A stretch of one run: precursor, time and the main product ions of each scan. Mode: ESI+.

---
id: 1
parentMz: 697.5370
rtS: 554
peak_list:
- [200.9518, 24]
- [216.9189, 15]
- [225.0535, 11]
- [226.9524, 100]
- [226.9719, 15]
- [227.9518, 14]
- [230.9819, 9]
- [252.1827, 19]
- [253.1977, 8]
- [288.9242, 20]
- [309.2216, 8]
- [324.9623, 8]
- [336.9188, 8]
- [356.9133, 10]
- [368.8804, 8]
- [377.3211, 37]
- [424.8987, 31]
- [425.8990, 15]
- [488.8705, 9]
- [566.9756, 8]
- [573.9561, 13]
- [626.8996, 8]

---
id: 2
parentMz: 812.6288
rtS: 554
peak_list:
- [197.0794, 39]
- [197.0981, 10]
- [198.0832, 9]
- [198.9585, 11]
- [200.9528, 17]
- [216.9212, 8]
- [226.9506, 100]
- [226.9739, 11]
- [233.1773, 9]
- [235.1004, 9]
- [236.1028, 12]
- [237.1111, 40]
- [284.9521, 10]
- [288.9290, 11]
- [301.1456, 11]
- [327.3028, 9]
- [329.1707, 12]
- [331.1862, 8]
- [363.9285, 8]
- [726.8255, 11]
- [795.6183, 9]
- [796.6276, 15]

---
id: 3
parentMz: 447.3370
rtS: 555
peak_list:
- [225.0660, 23]
- [226.9498, 100]
- [227.0655, 23]
- [229.1949, 24]
- [236.9866, 23]
- [242.9256, 37]
- [243.9678, 24]
- [246.9465, 40]
- [248.8651, 24]
- [267.1035, 21]
- [270.9789, 37]
- [275.8834, 24]
- [310.9197, 24]
- [314.8106, 26]
- [315.0198, 22]
- [322.9538, 21]
- [323.0088, 22]
- [332.1348, 24]
- [346.8828, 22]
- [380.9196, 24]
- [436.7718, 22]
- [445.3232, 27]

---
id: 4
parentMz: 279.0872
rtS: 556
peak_list:
- [199.0262, 8]
- [201.0478, 44]
- [202.0437, 10]
- [203.0033, 18]
- [203.0576, 13]
- [203.0720, 14]
- [203.9958, 7]
- [205.0179, 16]
- [208.8806, 8]
- [214.0069, 7]
- [219.0537, 100]
- [220.0414, 7]
- [220.0591, 24]
- [220.0643, 18]
- [223.1633, 7]
- [233.1563, 7]
- [235.1473, 7]
- [239.8869, 8]
- [242.0540, 8]
- [246.0885, 9]
- [249.1936, 8]
- [250.1756, 14]

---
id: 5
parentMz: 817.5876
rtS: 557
peak_list:
- [198.9577, 27]
- [200.9476, 18]
- [216.9246, 11]
- [226.9515, 100]
- [242.9250, 15]
- [243.0605, 15]
- [253.9487, 13]
- [257.0812, 18]
- [267.9173, 12]
- [271.0943, 25]
- [272.0953, 13]
- [283.8932, 13]
- [288.9248, 12]
- [294.9366, 14]
- [306.8930, 16]
- [336.9311, 11]
- [340.1555, 21]
- [430.9128, 27]
- [448.9105, 11]
- [683.7308, 11]
- [749.9747, 15]
- [802.5749, 17]

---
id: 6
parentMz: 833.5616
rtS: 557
peak_list:
- [198.9627, 18]
- [220.9916, 8]
- [226.9498, 100]
- [242.9188, 11]
- [242.9270, 11]
- [270.9753, 9]
- [288.9184, 24]
- [300.8986, 8]
- [317.9883, 8]
- [361.0351, 15]
- [362.9086, 9]
- [365.2174, 9]
- [382.2533, 9]
- [423.8480, 8]
- [430.9132, 20]
- [450.8675, 8]
- [494.1901, 8]
- [530.8441, 9]
- [560.8672, 10]
- [757.0706, 13]
- [776.8097, 15]
- [787.4785, 14]

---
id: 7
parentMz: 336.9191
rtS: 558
peak_list:
- [194.9334, 18]
- [198.9268, 26]
- [199.9083, 20]
- [204.9480, 26]
- [209.1086, 29]
- [218.8651, 55]
- [218.8781, 27]
- [219.2066, 21]
- [225.0515, 100]
- [245.1241, 23]
- [252.8972, 19]
- [256.8857, 27]
- [263.1281, 32]
- [266.0513, 18]
- [269.9129, 24]
- [276.8988, 21]
- [277.1434, 24]
- [296.9340, 18]
- [304.3418, 25]
- [309.0278, 18]
- [321.3053, 20]
- [335.2892, 22]

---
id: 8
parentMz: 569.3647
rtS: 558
peak_list:
- [220.9370, 8]
- [226.9530, 100]
- [270.9493, 10]
- [284.9550, 10]
- [288.9235, 8]
- [294.9427, 20]
- [336.8017, 11]
- [341.8039, 8]
- [362.9270, 34]
- [363.0218, 9]
- [371.2177, 16]
- [371.2324, 26]
- [376.9077, 12]
- [390.8336, 10]
- [414.9897, 11]
- [430.9132, 16]
- [432.9029, 9]
- [434.8813, 9]
- [456.9042, 8]
- [471.7942, 17]
- [499.8513, 8]
- [533.9700, 8]

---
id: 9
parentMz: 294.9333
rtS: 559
peak_list:
- [203.0803, 23]
- [203.1047, 12]
- [203.1844, 13]
- [214.0763, 12]
- [219.0140, 14]
- [221.1213, 10]
- [225.0625, 32]
- [226.9503, 100]
- [227.0503, 16]
- [227.0793, 13]
- [235.0980, 10]
- [243.2129, 10]
- [251.2300, 11]
- [253.1529, 10]
- [255.8857, 12]
- [259.1429, 11]
- [277.0669, 11]
- [280.2663, 10]
- [280.3047, 11]
- [283.0975, 12]
- [293.1215, 11]
- [293.2394, 10]

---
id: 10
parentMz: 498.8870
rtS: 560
peak_list:
- [225.0548, 18]
- [226.0549, 5]
- [226.9294, 4]
- [226.9511, 100]
- [226.9651, 30]
- [226.9695, 28]
- [227.9559, 8]
- [229.2366, 3]
- [257.2480, 4]
- [257.2572, 3]
- [270.9482, 4]
- [281.9142, 3]
- [283.1780, 4]
- [288.9281, 4]
- [294.9379, 3]
- [303.9171, 4]
- [361.0288, 13]
- [362.0170, 4]
- [362.0363, 6]
- [362.9139, 7]
- [382.9187, 4]
- [429.8475, 4]

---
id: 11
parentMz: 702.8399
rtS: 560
peak_list:
- [220.9301, 5]
- [226.9504, 100]
- [227.0023, 7]
- [242.9217, 5]
- [252.9532, 5]
- [268.9593, 6]
- [288.9181, 8]
- [294.9342, 11]
- [313.7278, 5]
- [362.9260, 7]
- [378.8907, 6]
- [430.9126, 38]
- [435.8445, 5]
- [460.9131, 5]
- [477.0152, 7]
- [520.8814, 6]
- [565.8224, 10]
- [566.8809, 8]
- [567.9281, 7]
- [576.9561, 5]
- [614.8051, 6]
- [640.9615, 6]

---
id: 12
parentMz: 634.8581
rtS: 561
peak_list:
- [216.9213, 12]
- [225.0511, 30]
- [226.9501, 100]
- [226.9632, 28]
- [226.9867, 18]
- [294.9210, 24]
- [294.9339, 20]
- [301.2200, 13]
- [336.7961, 11]
- [362.9220, 40]
- [362.9374, 25]
- [366.9513, 12]
- [366.9796, 10]
- [413.2719, 16]
- [415.8761, 12]
- [430.9124, 72]
- [453.8386, 12]
- [456.9711, 13]
- [457.8846, 11]
- [457.9140, 11]
- [518.9883, 12]
- [566.8998, 14]

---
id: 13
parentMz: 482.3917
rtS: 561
peak_list:
- [198.9549, 6]
- [210.9277, 6]
- [226.0379, 6]
- [226.9538, 16]
- [232.9059, 10]
- [263.9332, 6]
- [278.8969, 9]
- [279.8052, 7]
- [283.1729, 100]
- [284.1777, 8]
- [286.9323, 11]
- [288.9261, 14]
- [293.0470, 8]
- [327.1875, 7]
- [401.4514, 6]
- [411.8760, 6]
- [418.9114, 6]
- [421.8810, 11]
- [422.9125, 6]
- [432.9666, 6]
- [466.3940, 10]
- [472.8280, 10]

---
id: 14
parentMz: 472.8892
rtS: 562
peak_list:
- [200.9511, 100]
- [203.0175, 8]
- [203.0633, 9]
- [206.0650, 10]
- [208.8784, 15]
- [216.9289, 17]
- [225.0562, 9]
- [226.9499, 35]
- [226.9533, 29]
- [236.8829, 10]
- [247.0476, 8]
- [280.8855, 10]
- [283.0795, 11]
- [288.9224, 15]
- [294.9221, 40]
- [319.8110, 10]
- [336.9258, 12]
- [357.9521, 10]
- [379.0356, 29]
- [381.0840, 10]
- [412.2924, 9]
- [468.7863, 10]

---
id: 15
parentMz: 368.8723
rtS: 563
peak_list:
- [212.1388, 16]
- [222.9896, 16]
- [232.9096, 100]
- [235.0000, 13]
- [244.9581, 22]
- [245.1181, 75]
- [246.1605, 15]
- [263.1330, 12]
- [269.9255, 15]
- [280.1433, 12]
- [282.0990, 12]
- [298.9607, 13]
- [300.9220, 22]
- [302.9227, 14]
- [313.9095, 12]
- [328.8316, 13]
- [332.3413, 18]
- [339.9527, 14]
- [343.0043, 14]
- [352.7320, 14]
- [367.2404, 26]
- [367.2857, 12]

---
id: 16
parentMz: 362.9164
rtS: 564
peak_list:
- [195.1216, 11]
- [198.2193, 12]
- [219.9007, 10]
- [223.0673, 9]
- [225.0413, 21]
- [225.0566, 19]
- [226.9538, 100]
- [228.0053, 8]
- [235.0041, 9]
- [238.9039, 11]
- [266.8909, 9]
- [280.9208, 18]
- [281.2178, 8]
- [285.1307, 9]
- [293.9686, 9]
- [294.9826, 9]
- [306.8546, 9]
- [308.8986, 10]
- [321.9312, 9]
- [329.2509, 9]
- [335.0482, 19]
- [360.3047, 10]

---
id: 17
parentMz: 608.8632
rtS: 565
peak_list:
- [198.9575, 38]
- [200.9530, 43]
- [210.0438, 9]
- [225.0581, 20]
- [226.9494, 100]
- [258.9902, 9]
- [267.9344, 14]
- [270.9745, 12]
- [311.1168, 9]
- [335.0252, 11]
- [335.9217, 11]
- [336.9228, 63]
- [337.9245, 11]
- [339.9056, 9]
- [356.9104, 12]
- [404.9125, 42]
- [472.8347, 11]
- [472.8945, 14]
- [472.9168, 25]
- [537.8546, 12]
- [540.8936, 15]
- [548.8315, 11]

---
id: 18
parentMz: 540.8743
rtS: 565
peak_list:
- [198.9588, 28]
- [200.9520, 41]
- [226.9469, 42]
- [226.9671, 16]
- [232.9090, 22]
- [268.9417, 23]
- [270.9772, 22]
- [284.9937, 13]
- [311.0273, 15]
- [316.8008, 14]
- [327.2046, 28]
- [333.0063, 14]
- [336.9293, 100]
- [353.0255, 16]
- [362.9275, 14]
- [402.9035, 16]
- [404.9124, 15]
- [425.9148, 13]
- [429.8585, 14]
- [469.7652, 13]
- [497.8300, 15]
- [523.4388, 14]

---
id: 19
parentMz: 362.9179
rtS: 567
peak_list:
- [197.0529, 11]
- [198.9053, 12]
- [218.8871, 17]
- [225.0561, 73]
- [226.9517, 100]
- [234.9244, 13]
- [234.9901, 15]
- [237.1421, 15]
- [244.9036, 13]
- [251.0480, 25]
- [252.8948, 13]
- [254.9878, 12]
- [262.2349, 13]
- [266.8934, 11]
- [267.1761, 13]
- [270.0789, 15]
- [277.0007, 11]
- [332.9583, 15]
- [333.9395, 13]
- [357.1821, 12]
- [360.3541, 11]
- [361.2119, 12]

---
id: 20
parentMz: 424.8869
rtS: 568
peak_list:
- [200.9529, 6]
- [203.0740, 12]
- [204.8581, 6]
- [218.9169, 10]
- [218.9777, 7]
- [220.9356, 50]
- [220.9490, 11]
- [226.9502, 10]
- [238.9063, 7]
- [239.1489, 40]
- [239.1697, 11]
- [245.1186, 100]
- [246.1193, 21]
- [246.1301, 13]
- [265.0386, 6]
- [288.9241, 54]
- [288.9548, 6]
- [309.9730, 6]
- [328.9065, 7]
- [350.9890, 6]
- [358.9686, 7]
- [364.1826, 6]

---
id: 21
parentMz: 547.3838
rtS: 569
peak_list:
- [211.0262, 7]
- [226.9495, 40]
- [227.9535, 8]
- [305.1391, 100]
- [305.1637, 18]
- [306.1415, 33]
- [307.1396, 7]
- [323.1528, 19]
- [324.1602, 10]
- [330.8539, 5]
- [336.7896, 12]
- [336.8117, 6]
- [336.9263, 6]
- [340.9323, 7]
- [381.8017, 12]
- [398.8338, 10]
- [402.9189, 7]
- [412.9833, 8]
- [471.8027, 9]
- [478.9380, 11]
- [489.7876, 6]
- [489.8147, 7]

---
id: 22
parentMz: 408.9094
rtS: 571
peak_list:
- [195.1253, 100]
- [198.9577, 24]
- [204.9568, 41]
- [222.9736, 18]
- [225.0505, 50]
- [229.0559, 20]
- [232.9039, 17]
- [257.0060, 19]
- [258.9914, 26]
- [272.9442, 39]
- [272.9512, 42]
- [273.9493, 17]
- [311.0367, 26]
- [315.1855, 21]
- [320.0114, 17]
- [323.9008, 19]
- [328.2406, 20]
- [335.8086, 18]
- [339.0219, 24]
- [365.9989, 20]
- [377.1288, 19]
- [386.9334, 20]

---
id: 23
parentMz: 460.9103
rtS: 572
peak_list:
- [198.9546, 100]
- [209.1152, 19]
- [224.1363, 21]
- [225.0550, 36]
- [226.9418, 43]
- [226.9519, 80]
- [227.9563, 31]
- [254.9071, 20]
- [256.9658, 32]
- [281.8394, 19]
- [315.0143, 20]
- [322.8602, 22]
- [333.9199, 19]
- [334.9221, 25]
- [342.8887, 21]
- [345.1373, 19]
- [352.7090, 21]
- [359.0307, 63]
- [381.3141, 20]
- [385.8863, 19]
- [395.2401, 24]
- [409.7661, 19]

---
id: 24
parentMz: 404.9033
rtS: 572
peak_list:
- [200.9516, 100]
- [203.0109, 14]
- [208.9736, 17]
- [209.0997, 15]
- [212.9467, 17]
- [216.9144, 16]
- [219.8757, 15]
- [225.0952, 19]
- [232.9039, 16]
- [250.1781, 14]
- [257.2097, 19]
- [267.1010, 16]
- [269.9607, 16]
- [278.8918, 14]
- [309.7105, 14]
- [321.2669, 16]
- [327.1958, 15]
- [347.9756, 16]
- [358.8737, 14]
- [360.3234, 15]
- [378.2801, 22]
- [389.7238, 15]

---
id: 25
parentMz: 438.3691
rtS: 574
peak_list:
- [204.9207, 16]
- [225.0490, 13]
- [226.9538, 29]
- [232.9086, 14]
- [236.9774, 21]
- [239.1467, 100]
- [239.1785, 13]
- [240.1501, 10]
- [242.9694, 9]
- [300.9015, 13]
- [301.2492, 10]
- [302.9174, 12]
- [303.9307, 11]
- [304.9109, 9]
- [305.0098, 10]
- [323.1546, 9]
- [325.0278, 13]
- [326.9315, 15]
- [378.9190, 11]
- [381.0092, 9]
- [409.9337, 26]
- [421.3453, 15]

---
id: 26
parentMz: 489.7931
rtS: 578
peak_list:
- [200.9514, 58]
- [201.0006, 18]
- [216.9190, 86]
- [220.9339, 36]
- [226.9528, 91]
- [248.8892, 18]
- [250.9317, 29]
- [288.9205, 100]
- [307.8744, 20]
- [324.9679, 18]
- [346.9741, 19]
- [351.9504, 30]
- [356.0951, 17]
- [364.8489, 18]
- [376.9594, 17]
- [386.8973, 19]
- [394.9933, 54]
- [395.9221, 18]
- [407.8286, 18]
- [439.0590, 29]
- [441.0693, 18]
- [465.3456, 18]

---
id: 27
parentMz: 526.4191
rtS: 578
peak_list:
- [225.0533, 18]
- [226.9494, 100]
- [234.9009, 13]
- [247.0380, 23]
- [273.9746, 13]
- [275.8925, 19]
- [281.0305, 13]
- [285.8006, 13]
- [327.0144, 42]
- [327.2070, 61]
- [328.1879, 13]
- [328.2054, 20]
- [344.9798, 15]
- [356.2809, 17]
- [363.1157, 19]
- [385.9013, 13]
- [399.9690, 13]
- [402.9125, 18]
- [457.0318, 13]
- [465.8774, 13]
- [469.6849, 16]
- [524.4118, 17]

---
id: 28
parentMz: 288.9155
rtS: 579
peak_list:
- [205.1255, 22]
- [205.7926, 12]
- [213.0026, 21]
- [213.8479, 9]
- [213.9442, 11]
- [214.9260, 17]
- [219.1363, 14]
- [220.9355, 100]
- [220.9575, 22]
- [224.1546, 8]
- [225.2193, 29]
- [226.1207, 19]
- [232.9226, 17]
- [233.1352, 8]
- [235.1990, 22]
- [237.9018, 17]
- [246.7228, 8]
- [252.9362, 11]
- [253.2089, 14]
- [270.2827, 19]
- [276.0309, 10]
- [283.7805, 10]

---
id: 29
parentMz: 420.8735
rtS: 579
peak_list:
- [216.9233, 37]
- [218.8667, 9]
- [219.1023, 9]
- [226.9516, 100]
- [242.9074, 9]
- [251.1839, 9]
- [255.9787, 8]
- [260.9153, 9]
- [268.1428, 11]
- [277.9646, 10]
- [284.1390, 9]
- [284.9705, 11]
- [322.0273, 8]
- [322.9602, 23]
- [323.9680, 24]
- [324.9550, 10]
- [324.9706, 8]
- [352.9362, 8]
- [362.9100, 12]
- [365.9608, 8]
- [402.7714, 9]
- [418.3007, 9]

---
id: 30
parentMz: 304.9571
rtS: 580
peak_list:
- [200.9073, 18]
- [203.0349, 24]
- [203.0633, 20]
- [204.1839, 20]
- [211.2034, 22]
- [212.0251, 17]
- [212.2392, 52]
- [220.9825, 22]
- [222.9667, 21]
- [228.9308, 24]
- [245.1196, 100]
- [245.1432, 23]
- [246.1125, 22]
- [246.7661, 12]
- [259.2440, 23]
- [268.9079, 17]
- [271.1618, 24]
- [272.1609, 23]
- [275.0856, 26]
- [286.2252, 22]
- [303.1199, 22]
- [303.2265, 13]

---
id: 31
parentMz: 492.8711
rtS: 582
peak_list:
- [214.9215, 7]
- [216.9302, 7]
- [220.9346, 14]
- [220.9506, 10]
- [225.0479, 15]
- [226.9489, 20]
- [246.8484, 8]
- [256.9728, 9]
- [263.8929, 10]
- [288.9237, 100]
- [304.8831, 8]
- [305.8820, 8]
- [306.8546, 7]
- [331.9162, 12]
- [354.8954, 9]
- [354.9117, 8]
- [354.9435, 8]
- [358.1461, 7]
- [358.8534, 9]
- [395.0167, 11]
- [465.9859, 7]
- [471.0461, 7]

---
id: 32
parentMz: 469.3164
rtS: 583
peak_list:
- [194.9377, 15]
- [195.1258, 15]
- [195.8771, 13]
- [200.9534, 48]
- [200.9680, 17]
- [208.8844, 28]
- [226.9510, 20]
- [239.1506, 33]
- [245.1170, 34]
- [248.9617, 14]
- [250.8916, 21]
- [255.2200, 15]
- [262.9245, 25]
- [263.0312, 14]
- [263.9382, 15]
- [283.1781, 100]
- [285.8161, 15]
- [294.9186, 25]
- [303.9274, 24]
- [330.9040, 31]
- [331.9195, 20]
- [355.9927, 22]

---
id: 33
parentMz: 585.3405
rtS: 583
peak_list:
- [194.9356, 12]
- [216.9224, 12]
- [225.0556, 12]
- [226.9522, 100]
- [242.9289, 13]
- [244.9176, 16]
- [246.9417, 14]
- [262.9294, 12]
- [288.9289, 11]
- [294.9615, 10]
- [298.1751, 9]
- [324.9492, 15]
- [332.9136, 12]
- [353.0272, 12]
- [371.2236, 38]
- [382.9120, 19]
- [382.9270, 12]
- [404.8817, 9]
- [473.8788, 10]
- [520.1868, 10]
- [550.8218, 9]
- [585.3422, 12]

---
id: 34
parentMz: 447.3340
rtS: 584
peak_list:
- [197.0241, 38]
- [226.1115, 16]
- [226.9493, 100]
- [227.1347, 17]
- [242.9241, 45]
- [243.9383, 25]
- [244.9659, 19]
- [246.8960, 16]
- [247.2377, 16]
- [264.9339, 18]
- [267.0935, 17]
- [314.8405, 18]
- [315.1774, 19]
- [320.9480, 31]
- [323.0886, 19]
- [331.9228, 22]
- [346.8543, 16]
- [361.0519, 17]
- [363.9314, 16]
- [395.0363, 17]
- [430.2539, 17]
- [435.3461, 17]

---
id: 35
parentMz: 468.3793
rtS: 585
peak_list:
- [226.8925, 36]
- [226.9536, 36]
- [226.9656, 54]
- [239.1522, 66]
- [245.1176, 86]
- [246.1125, 41]
- [262.9096, 22]
- [262.9239, 80]
- [264.1670, 23]
- [283.1789, 100]
- [284.1837, 78]
- [286.8730, 25]
- [288.8833, 24]
- [301.8287, 22]
- [330.2460, 22]
- [330.8213, 33]
- [331.9256, 22]
- [345.0577, 25]
- [356.8784, 22]
- [393.2341, 24]
- [401.7336, 26]
- [443.0017, 28]

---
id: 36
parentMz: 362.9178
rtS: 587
peak_list:
- [201.8675, 27]
- [206.0869, 13]
- [218.8656, 22]
- [225.0397, 23]
- [225.0538, 36]
- [226.0505, 25]
- [226.9528, 100]
- [226.9647, 33]
- [228.9030, 12]
- [238.9087, 12]
- [240.1738, 14]
- [254.9682, 14]
- [263.8686, 12]
- [274.9662, 13]
- [282.8966, 13]
- [287.1583, 13]
- [297.0949, 13]
- [301.0978, 17]
- [303.0853, 15]
- [303.9413, 12]
- [336.8185, 13]
- [347.2621, 14]

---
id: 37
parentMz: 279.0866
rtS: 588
peak_list:
- [201.0477, 80]
- [201.0619, 48]
- [202.0546, 12]
- [202.9971, 15]
- [203.0087, 9]
- [203.0654, 12]
- [203.0873, 15]
- [203.8624, 9]
- [205.0203, 10]
- [215.1078, 11]
- [215.9528, 15]
- [217.1332, 12]
- [219.0568, 100]
- [238.0671, 8]
- [245.0977, 9]
- [249.0124, 9]
- [250.1877, 12]
- [251.9341, 9]
- [252.0653, 10]
- [277.0975, 10]
- [277.1408, 11]
- [277.1689, 11]

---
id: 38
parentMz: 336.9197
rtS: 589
peak_list:
- [200.9377, 25]
- [208.8812, 48]
- [225.0515, 100]
- [225.0723, 22]
- [227.8851, 22]
- [233.9236, 22]
- [234.8610, 22]
- [239.9295, 24]
- [244.8605, 25]
- [245.1193, 23]
- [254.8890, 38]
- [261.0760, 27]
- [267.9523, 22]
- [277.9059, 22]
- [280.9048, 38]
- [291.2610, 26]
- [295.8930, 26]
- [306.1819, 22]
- [306.8867, 26]
- [307.0852, 26]
- [321.3094, 37]
- [335.1967, 24]

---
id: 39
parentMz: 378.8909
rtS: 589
peak_list:
- [195.1227, 41]
- [208.8825, 31]
- [224.8794, 42]
- [226.8890, 53]
- [226.9572, 39]
- [232.0706, 35]
- [233.0721, 26]
- [236.8816, 100]
- [242.9241, 25]
- [243.9463, 25]
- [250.0788, 26]
- [250.0982, 27]
- [253.9524, 25]
- [254.8900, 25]
- [295.0956, 26]
- [295.9162, 32]
- [296.9346, 50]
- [320.8911, 25]
- [322.9561, 58]
- [333.0458, 56]
- [336.3720, 30]
- [337.9728, 100]

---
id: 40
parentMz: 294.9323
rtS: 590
peak_list:
- [198.9182, 20]
- [203.0742, 41]
- [203.1025, 25]
- [204.0745, 30]
- [204.9480, 27]
- [225.0424, 22]
- [225.0560, 75]
- [225.9366, 24]
- [226.0536, 41]
- [226.9390, 57]
- [226.9554, 100]
- [227.9544, 25]
- [234.9525, 19]
- [238.0435, 26]
- [239.1004, 26]
- [263.2423, 18]
- [266.8909, 17]
- [270.9198, 18]
- [276.1656, 23]
- [278.2147, 16]
- [279.2651, 17]
- [293.0952, 23]

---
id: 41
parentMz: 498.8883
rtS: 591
peak_list:
- [225.0533, 12]
- [226.0588, 4]
- [226.9526, 100]
- [226.9845, 4]
- [242.9194, 5]
- [246.9249, 3]
- [252.9337, 3]
- [267.9295, 4]
- [270.9536, 6]
- [283.1918, 6]
- [293.0399, 11]
- [294.9465, 10]
- [361.0242, 5]
- [362.9204, 7]
- [362.9421, 4]
- [362.9687, 4]
- [371.2215, 3]
- [374.8966, 3]
- [391.0494, 3]
- [417.7373, 3]
- [441.3040, 3]
- [465.8840, 3]

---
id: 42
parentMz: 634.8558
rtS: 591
peak_list:
- [198.9511, 16]
- [200.9503, 11]
- [203.0721, 13]
- [216.9077, 10]
- [220.9324, 9]
- [225.0457, 9]
- [225.0615, 21]
- [226.0614, 10]
- [226.9494, 100]
- [238.9000, 9]
- [250.8890, 9]
- [294.9240, 17]
- [294.9296, 20]
- [326.2412, 9]
- [362.9273, 71]
- [412.8649, 9]
- [430.9086, 32]
- [430.9372, 10]
- [457.8904, 9]
- [498.8219, 9]
- [498.9013, 13]
- [528.8990, 10]

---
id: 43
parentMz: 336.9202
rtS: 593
peak_list:
- [197.1432, 18]
- [203.0807, 18]
- [208.8762, 21]
- [219.8757, 20]
- [225.0515, 100]
- [226.8948, 17]
- [232.8945, 23]
- [232.9109, 18]
- [236.8947, 20]
- [237.8947, 21]
- [239.9295, 18]
- [246.1245, 18]
- [254.8903, 34]
- [256.8808, 21]
- [261.1428, 18]
- [265.2978, 21]
- [276.9013, 18]
- [289.0108, 18]
- [307.0745, 21]
- [309.0062, 18]
- [310.8738, 19]
- [320.1648, 19]

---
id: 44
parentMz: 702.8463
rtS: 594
peak_list:
- [198.9483, 8]
- [200.9497, 12]
- [225.0538, 17]
- [226.9532, 100]
- [226.9809, 10]
- [242.9229, 8]
- [281.9206, 7]
- [328.6539, 6]
- [362.9269, 37]
- [382.3384, 10]
- [430.9193, 49]
- [431.9113, 9]
- [498.8453, 6]
- [498.8963, 6]
- [535.8322, 6]
- [571.9407, 6]
- [581.8347, 6]
- [584.0839, 10]
- [606.9389, 6]
- [611.4918, 6]
- [635.1285, 6]
- [649.7521, 6]

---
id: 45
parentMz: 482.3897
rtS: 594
peak_list:
- [202.1198, 8]
- [220.9484, 7]
- [225.0562, 7]
- [226.9110, 7]
- [226.9473, 22]
- [267.9874, 7]
- [283.1753, 100]
- [284.1788, 13]
- [288.9154, 20]
- [288.9341, 7]
- [298.9395, 7]
- [304.9670, 11]
- [333.1399, 8]
- [368.9980, 8]
- [383.8291, 8]
- [387.9860, 11]
- [388.2964, 9]
- [400.9700, 7]
- [417.8562, 11]
- [419.9114, 8]
- [421.3399, 11]
- [436.8909, 13]

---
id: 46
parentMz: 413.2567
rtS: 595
peak_list:
- [200.9485, 12]
- [204.9502, 22]
- [210.9743, 35]
- [216.9183, 21]
- [231.0826, 24]
- [261.9251, 13]
- [271.1593, 13]
- [272.9418, 19]
- [272.9537, 14]
- [278.8969, 21]
- [285.3190, 15]
- [294.9037, 20]
- [300.0012, 15]
- [301.1413, 49]
- [327.1765, 13]
- [341.9029, 14]
- [345.0862, 16]
- [346.9883, 14]
- [383.1755, 17]
- [384.9426, 19]
- [385.8802, 15]
- [413.2592, 100]

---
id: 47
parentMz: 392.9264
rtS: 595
peak_list:
- [195.1211, 100]
- [195.1365, 13]
- [196.1315, 27]
- [197.1260, 14]
- [198.9556, 16]
- [200.0598, 14]
- [204.9502, 16]
- [210.9010, 15]
- [225.0677, 13]
- [229.0489, 12]
- [229.9069, 12]
- [247.9506, 13]
- [256.9765, 12]
- [263.1926, 13]
- [277.9492, 13]
- [296.9498, 16]
- [321.2175, 14]
- [347.0739, 13]
- [353.0081, 14]
- [362.9975, 14]
- [375.2523, 15]
- [391.2615, 23]

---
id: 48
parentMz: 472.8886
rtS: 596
peak_list:
- [199.1471, 12]
- [200.9533, 100]
- [200.9659, 24]
- [208.8815, 70]
- [216.9247, 19]
- [225.0569, 46]
- [226.9570, 24]
- [254.9682, 13]
- [265.0385, 16]
- [272.9733, 19]
- [288.9170, 21]
- [294.9195, 92]
- [302.8242, 13]
- [336.9339, 21]
- [380.0656, 12]
- [381.7947, 23]
- [383.9011, 17]
- [408.9485, 12]
- [424.7813, 12]
- [426.7962, 20]
- [428.9467, 14]
- [471.3369, 21]

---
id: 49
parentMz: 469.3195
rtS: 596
peak_list:
- [197.2184, 24]
- [200.9540, 42]
- [226.9500, 52]
- [226.9801, 21]
- [239.1453, 31]
- [245.1114, 34]
- [245.1164, 65]
- [245.1221, 48]
- [249.0003, 22]
- [258.8728, 26]
- [282.8503, 18]
- [283.1720, 100]
- [284.1761, 39]
- [288.9180, 20]
- [293.3259, 21]
- [327.1958, 24]
- [331.2538, 24]
- [338.8040, 28]
- [374.9796, 24]
- [380.8778, 18]
- [415.9027, 21]
- [467.2695, 20]

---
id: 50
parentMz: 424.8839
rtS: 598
peak_list:
- [200.9529, 13]
- [203.0748, 21]
- [204.0614, 8]
- [206.9382, 6]
- [219.2111, 6]
- [220.9356, 36]
- [225.0562, 9]
- [226.9507, 33]
- [238.9494, 11]
- [239.1489, 50]
- [245.1180, 100]
- [246.1077, 8]
- [246.1226, 19]
- [246.1557, 7]
- [263.1321, 6]
- [284.9954, 9]
- [288.9188, 62]
- [288.9517, 15]
- [290.9450, 7]
- [312.8716, 7]
- [316.8564, 9]
- [331.9244, 15]

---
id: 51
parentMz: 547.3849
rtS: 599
peak_list:
- [198.9571, 5]
- [211.0211, 7]
- [226.9529, 12]
- [242.9265, 4]
- [296.8067, 5]
- [305.1404, 100]
- [305.1956, 5]
- [306.1424, 14]
- [306.1562, 6]
- [312.7920, 4]
- [323.1286, 7]
- [323.1463, 11]
- [323.1585, 7]
- [324.1619, 4]
- [330.8033, 4]
- [338.9384, 4]
- [346.1661, 4]
- [362.9173, 5]
- [419.0447, 5]
- [452.9288, 4]
- [473.8193, 4]
- [529.3756, 4]

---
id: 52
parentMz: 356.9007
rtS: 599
peak_list:
- [202.0915, 14]
- [217.0212, 17]
- [217.9686, 9]
- [220.9321, 98]
- [221.9416, 10]
- [224.1156, 10]
- [227.9105, 11]
- [231.1108, 12]
- [242.9098, 9]
- [258.9902, 11]
- [261.9573, 11]
- [270.9601, 13]
- [271.9387, 9]
- [279.9973, 11]
- [287.8565, 13]
- [288.9220, 100]
- [290.9215, 11]
- [297.0290, 14]
- [310.9710, 10]
- [341.1108, 12]
- [341.2211, 11]
- [355.2867, 10]

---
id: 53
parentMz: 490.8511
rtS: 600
peak_list:
- [198.9557, 24]
- [200.9507, 17]
- [216.9209, 39]
- [220.9341, 19]
- [225.0516, 19]
- [226.9543, 96]
- [230.9207, 13]
- [288.9200, 100]
- [288.9490, 34]
- [304.9670, 18]
- [326.9117, 17]
- [330.8152, 16]
- [342.9652, 20]
- [375.9554, 15]
- [420.8719, 17]
- [420.8862, 15]
- [422.8679, 34]
- [422.9975, 20]
- [439.0590, 14]
- [445.9969, 18]
- [470.8885, 21]
- [489.3405, 14]

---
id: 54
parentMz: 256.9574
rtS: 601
peak_list:
- [197.0465, 56]
- [199.1147, 69]
- [200.1334, 41]
- [200.2027, 74]
- [203.1418, 62]
- [210.0881, 69]
- [215.0135, 64]
- [217.0700, 77]
- [223.1633, 67]
- [224.0813, 59]
- [224.1477, 82]
- [225.0470, 51]
- [229.0814, 69]
- [236.9936, 59]
- [240.0860, 33]
- [242.2422, 28]
- [243.1938, 33]
- [245.9588, 38]
- [255.1687, 62]
- [255.1980, 100]

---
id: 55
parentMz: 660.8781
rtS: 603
peak_list:
- [198.9579, 30]
- [216.9219, 20]
- [225.0470, 16]
- [225.0574, 17]
- [226.9512, 100]
- [226.9744, 16]
- [227.1901, 11]
- [249.9139, 14]
- [268.9280, 12]
- [288.9172, 17]
- [328.9149, 16]
- [362.9228, 16]
- [372.8410, 11]
- [381.3579, 14]
- [390.0346, 11]
- [409.1899, 11]
- [413.8917, 14]
- [495.2660, 14]
- [513.3974, 12]
- [585.8020, 16]
- [592.9102, 25]
- [658.5142, 23]

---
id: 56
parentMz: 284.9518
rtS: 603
peak_list:
- [195.8814, 58]
- [196.2007, 68]
- [199.0499, 97]
- [199.1147, 74]
- [203.0960, 74]
- [214.9731, 77]
- [217.0452, 61]
- [222.9895, 74]
- [234.9361, 94]
- [240.9835, 71]
- [241.1689, 84]
- [242.9718, 68]
- [243.1007, 65]
- [245.1217, 81]
- [245.9804, 58]
- [251.0189, 71]
- [251.1062, 97]
- [251.1742, 100]
- [251.2251, 100]
- [256.0840, 84]
- [268.1152, 68]
- [269.0385, 81]

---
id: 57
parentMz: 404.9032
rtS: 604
peak_list:
- [195.1216, 16]
- [195.1322, 28]
- [200.9518, 100]
- [222.9895, 22]
- [225.0504, 23]
- [236.1648, 15]
- [253.9109, 15]
- [267.0935, 15]
- [270.9727, 26]
- [270.9854, 16]
- [286.8834, 21]
- [288.9265, 34]
- [308.0866, 17]
- [313.2481, 20]
- [334.8380, 18]
- [337.1023, 16]
- [339.0400, 30]
- [339.9103, 16]
- [360.3134, 25]
- [370.8941, 16]
- [373.1026, 18]
- [403.3799, 19]

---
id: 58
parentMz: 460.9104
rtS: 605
peak_list:
- [198.9577, 100]
- [217.9957, 26]
- [221.1509, 23]
- [225.0493, 26]
- [225.0700, 23]
- [226.8510, 24]
- [226.9522, 83]
- [228.1671, 23]
- [240.9650, 26]
- [250.9438, 26]
- [256.9589, 38]
- [259.1257, 23]
- [259.9124, 24]
- [295.2219, 25]
- [315.0279, 29]
- [324.9606, 38]
- [332.9248, 24]
- [378.0539, 25]
- [382.9988, 23]
- [412.7743, 26]
- [421.2111, 35]
- [427.3661, 25]

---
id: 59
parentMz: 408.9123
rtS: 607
peak_list:
- [195.1235, 100]
- [195.1472, 12]
- [196.1429, 10]
- [196.9562, 9]
- [204.9603, 14]
- [214.9260, 10]
- [218.8735, 9]
- [262.9170, 14]
- [272.9482, 42]
- [273.9471, 14]
- [274.0583, 9]
- [274.9275, 17]
- [282.9727, 12]
- [306.8814, 10]
- [339.0216, 17]
- [339.0395, 16]
- [340.9893, 9]
- [343.9808, 9]
- [359.9503, 9]
- [392.2724, 9]
- [406.3275, 10]
- [406.3492, 12]

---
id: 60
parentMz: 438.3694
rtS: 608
peak_list:
- [226.9463, 24]
- [232.9106, 26]
- [239.1502, 100]
- [239.1706, 28]
- [240.1525, 16]
- [271.9514, 10]
- [300.8900, 19]
- [300.9047, 12]
- [301.2077, 15]
- [302.8880, 14]
- [304.9701, 16]
- [306.1444, 12]
- [324.8078, 9]
- [324.8313, 14]
- [331.9089, 9]
- [336.0801, 9]
- [349.1417, 11]
- [368.8951, 9]
- [381.9409, 11]
- [409.3980, 9]
- [421.3502, 17]
- [433.4732, 13]
